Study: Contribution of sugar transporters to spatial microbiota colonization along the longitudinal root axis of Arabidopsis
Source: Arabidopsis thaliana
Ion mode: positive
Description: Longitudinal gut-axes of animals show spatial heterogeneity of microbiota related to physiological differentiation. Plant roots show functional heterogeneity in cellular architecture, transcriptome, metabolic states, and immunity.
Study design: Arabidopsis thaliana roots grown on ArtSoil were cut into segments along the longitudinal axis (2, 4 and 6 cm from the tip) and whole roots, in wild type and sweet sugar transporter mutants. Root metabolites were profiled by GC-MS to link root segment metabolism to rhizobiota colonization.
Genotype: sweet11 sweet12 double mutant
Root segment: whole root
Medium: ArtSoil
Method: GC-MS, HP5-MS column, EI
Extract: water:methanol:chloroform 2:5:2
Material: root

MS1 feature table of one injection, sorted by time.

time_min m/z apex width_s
15.64 113.0 3.3e3 2
15.64 142.0 2.2e3 3
15.64 168.1 2.2e3 2
15.64 181.1 2.1e3 2
15.64 163.0 2.0e3 2
15.64 231.0 1.9e3 2
15.64 102.0 1.9e3 2
15.64 196.0 1.8e3 2
15.64 167.0 1.7e3 2
15.64 169.0 2.5e3 2
15.70 169.1 1.1e4 2
15.70 129.0 8.1e3 2
15.70 132.0 6.0e3 2
15.70 98.0 4.7e3 2
15.70 97.0 4.6e3 2
15.70 113.0 3.6e3 1
15.70 81.0 2.6e3 2
15.70 84.0 2.4e3 2
15.70 168.1 2.2e3 2
15.70 182.0 2.1e3 1
15.70 154.1 1.9e3 2
15.70 293.1 1.8e3 2
15.70 82.0 1.6e3 2
15.70 155.0 4.3e3 2
15.70 83.0 2.7e3 2
15.70 183.1 1.8e3 2
15.71 333.1 5.6e3 2
15.71 292.1 5.0e3 2
15.71 305.1 4.6e3 2
15.71 319.1 3.6e3 2
15.71 205.1 3.4e3 3
15.71 320.1 1.6e3 2
15.71 318.1 1.7e3 2
15.72 201.1 2.3e3 3
15.74 234.0 4.4e3 1
15.74 264.0 2.6e3 2
15.74 206.0 1.9e3 2
15.74 220.0 1.6e3 3
15.74 204.1 5.2e3 3
15.79 143.0 2.7e3 2
15.79 144.0 2.3e3 2
15.86 289.1 2.1e3 2
15.88 221.0 2.8e3 2
15.88 156.0 3.9e3 2
15.88 354.1 3.0e3 1
15.88 155.0 2.1e3 2
15.88 128.0 2.0e3 4
15.92 333.1 3.0e3 2
15.93 143.0 2.3e3 4
15.93 361.1 1.7e3 3
15.94 175.1 2.2e3 4
15.94 74.0 8.7e3 3
15.94 359.1 8.6e3 2
15.94 101.0 5.6e3 2
15.94 171.0 4.7e3 3
15.94 173.0 4.1e3 2
15.94 116.0 4.0e3 2
15.94 187.0 2.6e3 2
15.94 102.0 2.2e3 3
15.94 86.0 1.7e3 6
15.94 245.0 1.5e3 2
15.94 100.0 1.5e4 3
15.94 374.2 7.7e3 2
15.94 188.0 3.4e3 3
15.94 172.0 3.2e3 2
15.94 115.0 3.0e3 4
15.94 174.0 2.8e3 3
15.94 157.0 2.2e3 3
15.94 242.0 2.1e3 2
15.95 99.0 2.0e3 4
15.95 331.1 1.9e3 3
16.00 158.0 1.8e3 2
16.00 260.1 4.0e3 2
16.00 257.1 2.7e3 2
16.00 233.0 2.0e3 3
16.00 129.0 7.2e3 3
16.00 227.0 4.1e3 2
16.00 186.0 2.9e3 2
16.00 202.0 2.2e3 2
16.00 213.0 1.8e3 2
16.00 232.0 1.7e3 2
16.01 84.0 2.2e3 3
16.01 383.1 2.1e3 2
16.01 437.2 2.0e3 9
16.02 155.0 2.1e3 3
16.02 187.0 8.6e3 2
16.03 299.0 1.6e3 2
16.05 308.1 7.6e3 2
16.05 146.1 3.6e3 1
16.05 119.0 1.9e3 9
16.06 262.0 1.6e3 5
16.06 249.0 1.8e3 5
16.07 323.1 1.9e3 3
16.08 322.1 3.5e3 6
16.09 319.1 5.3e3 5
16.09 307.1 3.0e3 4
16.09 103.0 8.7e3 8
16.09 205.1 7.4e3 6
16.10 305.1 2.3e3 4
16.10 206.0 2.2e3 6
